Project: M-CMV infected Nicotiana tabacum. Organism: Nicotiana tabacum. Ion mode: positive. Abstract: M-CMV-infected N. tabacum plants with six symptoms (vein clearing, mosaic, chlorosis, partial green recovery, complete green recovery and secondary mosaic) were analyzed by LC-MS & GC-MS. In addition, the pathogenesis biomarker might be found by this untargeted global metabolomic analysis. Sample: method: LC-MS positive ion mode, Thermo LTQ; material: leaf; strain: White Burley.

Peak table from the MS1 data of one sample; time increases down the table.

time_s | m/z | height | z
384 | 105.9 | 4.2e4 | -
386 | 295.0 | 2.9e4 | -
387 | 188.1 | 1.9e4 | -
387 | 212.1 | 1.3e4 | -
387 | 233.2 | 1.1e4 | -
387 | 246.1 | 9.0e3 | -
387 | 186.1 | 4.5e4 | -
389 | 213.0 | 2.1e4 | -
389 | 179.1 | 1.1e4 | -
389 | 232.0 | 1.3e4 | -
391 | 162.1 | 1.8e4 | -
391 | 231.1 | 9.7e3 | -
393 | 254.1 | 8.9e3 | -
394 | 303.4 | 1.4e4 | -
398 | 165.0 | 2.5e4 | -
399 | 210.0 | 2.7e4 | -
399 | 95.5 | 2.3e4 | -
402 | 96.1 | 5.6e4 | -
412 | 286.3 | 1.1e4 | -
440 | 303.5 | 1.1e4 | -
